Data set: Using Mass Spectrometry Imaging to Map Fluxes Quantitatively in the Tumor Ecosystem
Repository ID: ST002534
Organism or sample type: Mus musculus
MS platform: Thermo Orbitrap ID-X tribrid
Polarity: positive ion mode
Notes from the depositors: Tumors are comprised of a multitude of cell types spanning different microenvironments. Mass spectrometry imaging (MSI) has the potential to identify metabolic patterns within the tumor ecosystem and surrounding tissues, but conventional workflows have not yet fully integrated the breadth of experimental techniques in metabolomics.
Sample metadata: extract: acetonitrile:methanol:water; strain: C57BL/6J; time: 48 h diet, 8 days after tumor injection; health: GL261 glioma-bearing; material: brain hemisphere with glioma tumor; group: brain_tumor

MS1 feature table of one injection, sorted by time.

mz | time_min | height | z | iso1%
119.035 | 2.48 | 2.4e4 | - | -
137.058 | 2.48 | 1.8e4 | - | -
93.045 | 2.48 | 1.2e4 | - | -
171.113 | 2.52 | 5.3e4 | - | -
236.164 | 2.52 | 2.8e4 | - | -
234.157 | 2.52 | 2.4e4 | - | -
361.139 | 2.52 | 2.1e4 | - | -
203.085 | 2.52 | 1.8e4 | - | -
195.123 | 2.52 | 1.2e4 | - | -
536.165 | 2.52 | 7.6e3 | - | -
110.071 | 2.52 | 7.4e3 | - | -
87.044 | 2.52 | 6.3e3 | - | -
140.075 | 2.55 | 4.6e4 | - | -
194.085 | 2.55 | 4.0e4 | - | -
232.151 | 2.55 | 2.8e4 | - | -
214.253 | 2.55 | 1.1e4 | - | -
112.051 | 2.55 | 9.4e3 | - | -
183.029 | 2.55 | 9.2e3 | - | -
273.105 | 2.58 | 3.0e4 | - | -
202.043 | 2.58 | 2.1e4 | - | -
693.227 | 2.58 | 1.6e4 | - | -
123.100 | 2.58 | 1.3e4 | - | -
74.096 | 2.58 | 1.0e4 | - | -
107.060 | 2.58 | 8.5e3 | - | -
268.093 | 2.60 | 7.2e4 | - | -
137.059 | 2.60 | 6.2e4 | 1 | 15
155.034 | 2.60 | 2.8e4 | - | -
132.056 | 2.60 | 2.0e4 | - | -
485.211 | 2.60 | 1.6e4 | - | -
461.181 | 2.60 | 1.2e4 | - | -
179.118 | 2.60 | 1.1e4 | - | -
272.110 | 2.63 | 8.0e4 | - | -
119.035 | 2.63 | 6.8e4 | - | -
141.078 | 2.63 | 2.8e4 | - | -
483.205 | 2.63 | 1.3e4 | - | -
486.215 | 2.63 | 1.1e4 | - | -
269.097 | 2.66 | 5.9e4 | - | -
68.280 | 2.66 | 4.6e4 | - | -
548.203 | 2.66 | 3.9e4 | - | -
450.055 | 2.66 | 3.5e4 | - | -
543.187 | 2.66 | 2.7e4 | - | -
346.081 | 2.66 | 1.9e4 | - | -
90.091 | 2.66 | 1.7e4 | - | -
67.778 | 2.66 | 1.6e4 | - | -
150.112 | 2.66 | 1.5e4 | - | -
68.029 | 2.66 | 1.3e4 | - | -
88.112 | 2.66 | 1.3e4 | - | -
68.530 | 2.66 | 1.2e4 | - | -
482.202 | 2.66 | 1.1e4 | - | -
67.276 | 2.66 | 9.8e3 | - | -
484.209 | 2.69 | 5.3e4 | - | -
372.078 | 2.69 | 3.0e4 | - | -
103.075 | 2.69 | 2.0e4 | - | -
455.071 | 2.69 | 1.9e4 | - | -
116.143 | 2.69 | 1.5e4 | - | -
377.094 | 2.69 | 1.4e4 | - | -
68.781 | 2.69 | 8.7e3 | - | -
102.128 | 2.72 | 5.4e4 | - | -
93.040 | 2.72 | 3.4e4 | - | -
528.032 | 2.72 | 2.0e4 | - | -
137.045 | 2.75 | 1.4e4 | - | -
106.053 | 2.78 | 1.5e4 | - | -
90.021 | 2.78 | 6.0e3 | - | -
109.051 | 2.78 | 5.0e3 | - | -
171.113 | 2.81 | 5.0e4 | - | -
360.362 | 2.81 | 2.0e4 | - | -
132.056 | 2.81 | 1.4e4 | - | -
121.966 | 2.81 | 1.2e4 | - | -
83.060 | 2.81 | 8.8e3 | - | -
86.060 | 2.81 | 8.6e3 | - | -
774.542 | 2.81 | 7.5e3 | - | -
130.086 | 2.81 | 5.6e3 | - | -
214.253 | 2.81 | 5.3e3 | - | -
127.073 | 2.84 | 2.2e4 | - | -
115.063 | 2.84 | 1.1e4 | - | -
752.559 | 2.84 | 9.9e3 | - | -
749.530 | 2.84 | 6.7e3 | - | -
80.045 | 2.84 | 6.4e3 | - | -
88.076 | 2.84 | 5.5e3 | - | -
146.980 | 2.87 | 2.3e4 | - | -
158.154 | 2.87 | 1.0e4 | - | -
136.048 | 2.87 | 7.6e3 | - | -
834.601 | 2.87 | 7.2e3 | 1 | 73
118.123 | 2.87 | 6.6e3 | - | -
131.118 | 2.87 | 6.6e3 | - | -
171.149 | 2.87 | 5.7e3 | - | -
730.574 | 2.87 | 4.7e3 | - | -
116.073 | 2.91 | 1.5e4 | - | -
123.080 | 2.91 | 1.2e4 | - | -
837.547 | 2.91 | 8.9e3 | - | -
132.102 | 2.91 | 7.0e3 | - | -
736.576 | 2.91 | 6.4e3 | - | -
239.149 | 2.91 | 3.7e3 | - | -
368.137 | 2.91 | 3.5e3 | - | -
107.060 | 2.91 | 3.1e3 | - | -
373.950 | 2.91 | 3.0e3 | - | -
166.072 | 2.94 | 1.2e4 | - | -
314.092 | 2.94 | 7.1e3 | - | -
361.366 | 2.94 | 4.2e3 | - | -
222.148 | 2.94 | 3.2e3 | - | -
